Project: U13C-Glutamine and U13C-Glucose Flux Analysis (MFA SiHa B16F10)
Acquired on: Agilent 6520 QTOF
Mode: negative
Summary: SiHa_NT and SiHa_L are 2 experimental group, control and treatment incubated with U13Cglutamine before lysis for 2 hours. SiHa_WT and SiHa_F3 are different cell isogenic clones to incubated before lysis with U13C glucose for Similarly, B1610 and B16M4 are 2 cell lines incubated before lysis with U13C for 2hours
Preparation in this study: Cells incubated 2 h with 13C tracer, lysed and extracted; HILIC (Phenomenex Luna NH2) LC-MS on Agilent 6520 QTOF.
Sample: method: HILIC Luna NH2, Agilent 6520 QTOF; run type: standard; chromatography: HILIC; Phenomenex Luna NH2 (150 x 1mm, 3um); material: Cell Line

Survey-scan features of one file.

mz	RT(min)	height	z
294.101	4.92	1.1e3	-
423.275	4.94	1.1e3	-
450.935	4.97	1.4e3	-
1016.002	4.97	1.3e3	-
486.268	4.97	1.1e3	-
455.259	4.97	1.0e3	-
385.207	4.99	1.3e3	-
391.967	4.99	1.2e3	-
299.128	4.99	1.1e3	-
334.144	4.99	1.1e3	-
583.340	4.99	1.0e3	-
473.288	5.00	1.5e3	-
488.284	5.00	1.2e3	-
339.123	5.00	1.1e3	-
284.270	5.02	1.5e3	-
214.916	5.02	1.2e3	-
339.191	5.02	9.9e2	-
490.804	5.04	2.1e3	-
435.275	5.04	1.2e3	-
411.231	5.04	1.0e3	-
513.307	5.05	2.4e3	-
498.314	5.05	2.3e3	-
130.968	5.05	1.4e3	-
335.063	5.05	1.3e3	-
511.293	5.07	1.9e3	-
313.185	5.07	1.6e3	-
211.068	5.07	1.4e3	-
311.168	5.07	9.9e2	-
258.075	5.07	9.5e2	-
480.286	5.09	2.2e3	-
342.170	5.10	1.3e3	-
553.283	5.10	1.0e3	-
465.296	5.12	1.2e3	-
267.193	5.12	1.0e3	-
345.086	5.12	9.5e2	-
523.328	5.15	1.3e3	-
423.269	5.15	1.2e3	-
289.062	5.15	1.1e3	-
565.320	5.15	1.1e3	-
299.131	5.15	1.1e3	-
